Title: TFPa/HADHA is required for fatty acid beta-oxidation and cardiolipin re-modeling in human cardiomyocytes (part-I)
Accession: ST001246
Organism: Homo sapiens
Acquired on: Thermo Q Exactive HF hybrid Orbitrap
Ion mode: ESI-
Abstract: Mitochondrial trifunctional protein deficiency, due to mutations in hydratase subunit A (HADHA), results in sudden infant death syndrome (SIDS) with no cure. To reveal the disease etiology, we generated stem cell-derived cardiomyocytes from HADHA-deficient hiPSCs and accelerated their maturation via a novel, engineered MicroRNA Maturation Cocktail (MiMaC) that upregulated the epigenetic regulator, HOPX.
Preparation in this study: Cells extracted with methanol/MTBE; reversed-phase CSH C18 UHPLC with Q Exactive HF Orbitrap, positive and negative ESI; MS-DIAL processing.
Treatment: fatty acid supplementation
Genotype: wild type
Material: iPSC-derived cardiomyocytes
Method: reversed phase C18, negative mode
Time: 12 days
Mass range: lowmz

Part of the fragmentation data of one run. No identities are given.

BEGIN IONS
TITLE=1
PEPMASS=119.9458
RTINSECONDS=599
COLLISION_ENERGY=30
106.2408 100
END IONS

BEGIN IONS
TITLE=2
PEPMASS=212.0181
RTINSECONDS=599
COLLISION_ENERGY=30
92.0493 28
136.0425 21
141.0005 30
146.0966 43
148.1122 100
156.0118 21
END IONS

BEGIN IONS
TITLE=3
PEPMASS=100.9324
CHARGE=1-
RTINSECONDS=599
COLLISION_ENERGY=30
99.9246 56
100.9324 100
END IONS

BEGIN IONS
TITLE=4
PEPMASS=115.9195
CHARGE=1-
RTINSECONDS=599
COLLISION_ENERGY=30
89.0134 18
99.9247 25
110.0239 4
115.9195 100
END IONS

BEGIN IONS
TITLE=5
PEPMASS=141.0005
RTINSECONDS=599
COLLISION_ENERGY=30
98.9549 100
106.2782 77
END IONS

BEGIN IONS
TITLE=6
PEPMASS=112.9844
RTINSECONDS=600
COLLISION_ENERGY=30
74.5943 88
76.3643 89
98.0315 100
END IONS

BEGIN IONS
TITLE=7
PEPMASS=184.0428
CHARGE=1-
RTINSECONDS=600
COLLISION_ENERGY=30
75.9607 1
76.9687 5
94.9794 3
113.9254 1
157.0511 1
166.0320 13
182.0271 3
184.0427 100
END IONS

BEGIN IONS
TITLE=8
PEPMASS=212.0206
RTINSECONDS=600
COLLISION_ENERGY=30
92.0493 30
136.0428 23
141.0003 27
146.0965 47
148.1122 100
156.0114 21
END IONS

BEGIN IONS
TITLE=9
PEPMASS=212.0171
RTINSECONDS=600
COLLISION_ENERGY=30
92.0493 27
134.0269 6
136.0427 22
141.0003 31
146.0965 45
148.1121 100
156.0117 20
END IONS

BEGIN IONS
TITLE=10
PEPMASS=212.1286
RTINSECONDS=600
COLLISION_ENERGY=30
92.0493 30
136.0426 23
141.0004 27
146.0965 47
148.1122 100
156.0116 21
END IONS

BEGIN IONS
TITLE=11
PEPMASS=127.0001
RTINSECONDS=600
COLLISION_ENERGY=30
126.9039 100
END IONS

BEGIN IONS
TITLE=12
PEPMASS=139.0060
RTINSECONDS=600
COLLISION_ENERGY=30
96.9588 100
100.5614 5
106.9962 5
139.0057 33
END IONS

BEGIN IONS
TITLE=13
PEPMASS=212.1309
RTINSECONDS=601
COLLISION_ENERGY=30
92.0494 29
136.0426 24
141.0005 32
146.0965 46
148.1122 100
156.0115 22
END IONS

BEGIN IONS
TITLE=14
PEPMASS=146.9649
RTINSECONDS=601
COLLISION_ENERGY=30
82.2176 92
88.9091 92
92.2943 100
136.9734 90
END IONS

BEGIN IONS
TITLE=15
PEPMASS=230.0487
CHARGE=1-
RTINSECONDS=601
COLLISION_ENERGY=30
78.7736 24
117.4231 22
157.2587 25
184.0423 100
197.8638 24
203.9729 29
217.5923 40
217.6135 54
END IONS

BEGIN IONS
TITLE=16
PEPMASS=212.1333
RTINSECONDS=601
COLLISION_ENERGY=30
92.0493 27
134.0266 6
136.0428 22
141.0004 33
146.0965 46
148.1122 100
156.0114 21
212.1369 8
END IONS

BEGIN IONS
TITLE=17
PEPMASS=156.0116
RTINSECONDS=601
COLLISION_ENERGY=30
79.9799 1
88.0024 2
92.0493 41
129.0449 3
156.0116 100
END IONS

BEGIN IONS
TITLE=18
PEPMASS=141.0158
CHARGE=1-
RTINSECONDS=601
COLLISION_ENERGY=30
82.4616 99
127.1333 100
END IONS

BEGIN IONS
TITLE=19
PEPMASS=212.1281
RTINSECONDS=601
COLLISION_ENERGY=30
92.0492 28
136.0426 22
141.0005 35
146.0965 43
148.1122 100
156.0114 23
END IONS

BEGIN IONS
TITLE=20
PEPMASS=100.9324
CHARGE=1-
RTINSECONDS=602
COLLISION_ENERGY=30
99.9246 58
100.9324 100
END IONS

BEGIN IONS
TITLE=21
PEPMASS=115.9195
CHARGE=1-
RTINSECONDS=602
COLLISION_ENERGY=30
89.0134 17
99.9247 23
115.9195 100
END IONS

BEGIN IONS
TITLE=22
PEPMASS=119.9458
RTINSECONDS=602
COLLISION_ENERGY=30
70.4076 100
END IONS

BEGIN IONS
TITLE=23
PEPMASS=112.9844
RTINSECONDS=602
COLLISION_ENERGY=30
81.3837 89
102.7904 84
105.8040 100
END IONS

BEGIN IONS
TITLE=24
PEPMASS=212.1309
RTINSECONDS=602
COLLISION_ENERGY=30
92.0493 28
134.0269 5
136.0427 25
141.0003 30
146.0965 48
148.1122 100
156.0114 22
END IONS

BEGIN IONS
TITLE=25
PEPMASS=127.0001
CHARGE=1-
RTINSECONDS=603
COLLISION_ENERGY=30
77.8708 82
84.9890 100
122.8774 83
END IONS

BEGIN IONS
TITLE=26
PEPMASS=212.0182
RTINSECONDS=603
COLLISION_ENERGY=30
92.0494 28
136.0429 21
141.0005 26
146.0966 43
148.1122 100
156.0115 18
212.0143 6
END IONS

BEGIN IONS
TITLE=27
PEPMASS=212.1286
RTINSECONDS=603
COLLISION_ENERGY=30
92.0493 28
136.0426 24
141.0003 28
146.0964 45
148.1122 100
156.0111 24
END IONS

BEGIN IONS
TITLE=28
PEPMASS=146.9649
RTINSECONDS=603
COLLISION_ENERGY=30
136.7068 100
END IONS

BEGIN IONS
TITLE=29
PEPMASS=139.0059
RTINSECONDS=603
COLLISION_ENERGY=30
70.1022 5
96.9589 100
139.0065 40
END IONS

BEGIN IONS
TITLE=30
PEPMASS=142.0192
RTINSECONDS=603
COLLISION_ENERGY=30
105.6227 95
131.0002 100
END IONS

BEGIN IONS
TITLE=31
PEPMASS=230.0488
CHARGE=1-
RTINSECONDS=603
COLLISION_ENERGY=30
71.1138 27
95.8311 28
184.0430 58
203.9727 35
212.7874 32
215.5713 100
END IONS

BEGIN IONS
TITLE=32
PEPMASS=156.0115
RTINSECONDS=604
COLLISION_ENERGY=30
78.9721 2
79.9798 1
88.0028 4
92.0493 41
98.0237 1
129.0448 1
156.0116 100
END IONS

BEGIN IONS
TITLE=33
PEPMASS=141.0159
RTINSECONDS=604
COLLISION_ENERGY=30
86.7829 100
114.5427 97
END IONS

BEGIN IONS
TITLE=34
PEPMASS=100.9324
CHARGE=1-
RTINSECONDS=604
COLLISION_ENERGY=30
99.9246 53
100.9324 100
END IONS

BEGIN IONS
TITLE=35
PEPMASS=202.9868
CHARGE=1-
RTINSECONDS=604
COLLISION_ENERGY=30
132.9802 8
160.8920 49
160.9762 49
174.9917 100
202.9867 51
END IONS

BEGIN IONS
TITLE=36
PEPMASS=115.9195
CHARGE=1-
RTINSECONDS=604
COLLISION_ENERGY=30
89.0133 21
99.9246 28
115.9195 100
END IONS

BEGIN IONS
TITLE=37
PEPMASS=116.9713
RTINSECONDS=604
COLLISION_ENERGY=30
73.0282 4
90.0084 6
99.9245 100
103.0357 3
END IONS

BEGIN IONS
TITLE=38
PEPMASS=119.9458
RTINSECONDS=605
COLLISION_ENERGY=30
81.0223 100
END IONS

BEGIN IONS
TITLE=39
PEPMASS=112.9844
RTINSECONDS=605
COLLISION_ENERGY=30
86.4652 91
100.1520 100
END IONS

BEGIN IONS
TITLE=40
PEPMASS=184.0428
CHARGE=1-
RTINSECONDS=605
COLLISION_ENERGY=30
76.9687 5
94.9794 3
157.0514 1
164.0158 1
166.0320 12
182.0271 1
184.0428 100
END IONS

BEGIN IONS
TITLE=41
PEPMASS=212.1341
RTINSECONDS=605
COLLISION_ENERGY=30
92.0494 27
136.0425 21
141.0004 29
146.0965 48
148.1122 100
156.0115 24
END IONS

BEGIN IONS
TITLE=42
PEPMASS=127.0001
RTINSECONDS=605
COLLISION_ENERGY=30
85.8147 100
END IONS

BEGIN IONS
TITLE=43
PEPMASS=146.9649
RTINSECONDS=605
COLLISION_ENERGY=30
70.8576 79
75.0672 86
100.0776 100
100.4240 93
END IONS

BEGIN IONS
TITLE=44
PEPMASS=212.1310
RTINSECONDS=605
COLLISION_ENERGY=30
92.0493 29
134.0271 5
136.0424 23
141.0003 29
146.0966 44
148.1121 100
156.0115 19
END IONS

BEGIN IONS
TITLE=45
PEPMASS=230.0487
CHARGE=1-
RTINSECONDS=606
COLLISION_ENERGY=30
74.5830 26
167.2438 27
178.5705 23
184.0425 54
187.4900 24
218.0970 100
218.1199 28
END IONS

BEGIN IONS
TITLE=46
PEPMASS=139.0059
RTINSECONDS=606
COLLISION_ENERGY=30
80.0546 5
96.9589 100
123.0748 5
139.0059 30
END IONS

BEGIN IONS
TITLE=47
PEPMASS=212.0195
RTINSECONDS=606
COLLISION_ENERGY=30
92.0493 29
136.0426 23
141.0005 30
146.0965 44
148.1121 100
156.0116 22
END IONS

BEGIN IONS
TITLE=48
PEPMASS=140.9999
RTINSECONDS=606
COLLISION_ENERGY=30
110.0650 92
119.8382 100
END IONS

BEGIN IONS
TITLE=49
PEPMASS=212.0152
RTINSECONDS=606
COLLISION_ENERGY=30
92.0493 29
134.0270 6
136.0425 20
141.0004 31
146.0965 46
148.1122 100
156.0114 19
212.0155 6
END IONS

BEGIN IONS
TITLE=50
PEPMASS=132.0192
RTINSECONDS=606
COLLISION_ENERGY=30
73.2277 58
91.0289 100
95.5654 48
115.9602 47
END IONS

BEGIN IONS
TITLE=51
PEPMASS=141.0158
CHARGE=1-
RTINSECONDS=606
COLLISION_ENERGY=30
76.4493 76
141.0190 100
END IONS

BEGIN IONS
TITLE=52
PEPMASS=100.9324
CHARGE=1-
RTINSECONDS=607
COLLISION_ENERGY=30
99.9246 54
100.9324 100
END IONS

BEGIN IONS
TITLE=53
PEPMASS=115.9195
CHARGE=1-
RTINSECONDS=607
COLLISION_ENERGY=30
89.0134 25
99.9245 26
106.0236 3
115.9194 100
END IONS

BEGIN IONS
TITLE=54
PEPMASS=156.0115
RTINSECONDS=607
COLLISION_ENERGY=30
78.9717 1
88.0027 1
92.0493 34
156.0115 100
END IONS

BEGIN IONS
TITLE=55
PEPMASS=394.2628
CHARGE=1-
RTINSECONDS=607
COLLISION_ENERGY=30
75.6744 45
83.6730 45
85.3901 44
220.7593 100
245.5099 48
326.1893 66
END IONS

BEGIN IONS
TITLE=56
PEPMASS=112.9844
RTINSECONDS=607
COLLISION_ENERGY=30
74.3311 100
75.0067 92
END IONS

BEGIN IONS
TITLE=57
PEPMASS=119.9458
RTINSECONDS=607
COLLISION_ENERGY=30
119.9453 8
120.0089 8
120.0189 13
120.0555 100
END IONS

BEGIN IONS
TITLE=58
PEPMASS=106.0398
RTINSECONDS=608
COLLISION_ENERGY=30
70.5702 5
96.5714 4
106.0399 100
END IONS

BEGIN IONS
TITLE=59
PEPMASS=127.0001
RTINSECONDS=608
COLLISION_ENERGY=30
70.9192 79
82.6123 76
82.6177 100
93.8755 95
END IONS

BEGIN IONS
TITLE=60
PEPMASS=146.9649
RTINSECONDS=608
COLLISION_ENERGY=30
71.0053 86
71.9650 77
79.9126 75
81.0843 90
92.1162 94
93.1225 85
97.9101 78
100.9277 86
102.1399 84
105.9153 85
110.1328 100
123.1002 82
123.9902 90
126.1555 85
133.9300 85
140.9156 98
END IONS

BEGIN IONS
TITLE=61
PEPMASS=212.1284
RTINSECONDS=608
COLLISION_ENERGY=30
92.0494 31
134.0273 6
136.0426 24
141.0005 33
146.0965 49
148.1122 100
156.0113 22
END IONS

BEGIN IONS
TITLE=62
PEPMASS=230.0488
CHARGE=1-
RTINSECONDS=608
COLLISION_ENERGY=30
74.0568 25
112.9649 30
150.9226 24
184.0426 100
218.0927 27
221.2791 25
END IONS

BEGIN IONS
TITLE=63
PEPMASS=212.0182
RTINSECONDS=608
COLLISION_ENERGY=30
92.0493 30
136.0425 21
141.0005 31
146.0965 44
148.1122 100
156.0117 20
END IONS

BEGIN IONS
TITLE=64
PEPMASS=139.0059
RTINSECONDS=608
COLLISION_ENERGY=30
96.9589 100
139.0060 37
END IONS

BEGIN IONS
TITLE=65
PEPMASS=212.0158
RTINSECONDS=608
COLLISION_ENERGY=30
92.0494 31
134.0270 5
136.0426 22
141.0005 30
146.0966 45
148.1122 100
156.0114 23
END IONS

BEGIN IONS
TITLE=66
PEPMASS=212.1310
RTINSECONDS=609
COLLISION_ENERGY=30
92.0494 28
136.0426 22
141.0003 29
146.0965 48
148.1122 100
156.0115 19
END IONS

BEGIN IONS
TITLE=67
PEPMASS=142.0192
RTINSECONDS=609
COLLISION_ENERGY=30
70.0620 100
END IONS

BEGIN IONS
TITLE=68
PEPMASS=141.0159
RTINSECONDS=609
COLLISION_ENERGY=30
70.0161 91
87.3684 100
104.0540 95
108.9963 94
END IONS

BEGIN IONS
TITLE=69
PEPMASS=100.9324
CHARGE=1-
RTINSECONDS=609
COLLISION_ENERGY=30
99.9246 58
100.9324 100
END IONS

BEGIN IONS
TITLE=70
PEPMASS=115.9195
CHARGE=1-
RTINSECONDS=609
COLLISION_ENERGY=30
79.8800 4
89.0136 13
97.9070 3
98.0327 4
99.9246 21
115.9196 100
END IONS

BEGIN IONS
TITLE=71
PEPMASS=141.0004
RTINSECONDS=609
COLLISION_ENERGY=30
77.9709 98
107.0003 100
END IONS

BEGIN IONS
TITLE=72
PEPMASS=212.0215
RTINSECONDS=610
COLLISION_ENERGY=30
92.0494 31
134.0266 6
136.0426 24
141.0004 28
146.0966 46
148.1122 100
156.0116 20
212.0251 9
END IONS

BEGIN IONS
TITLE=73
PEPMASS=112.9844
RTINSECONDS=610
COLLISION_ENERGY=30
70.0631 77
70.9258 70
70.9908 81
71.0552 71
72.9277 60
76.1067 79
82.0791 97
83.9898 100
92.9290 69
98.0963 76
100.1165 80
109.9436 78
110.0012 76
END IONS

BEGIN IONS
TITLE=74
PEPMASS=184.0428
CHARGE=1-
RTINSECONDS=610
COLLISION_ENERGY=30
76.9686 6
78.9843 1
94.9791 3
113.9252 1
164.0156 1
166.0320 15
182.0273 2
184.0428 100
END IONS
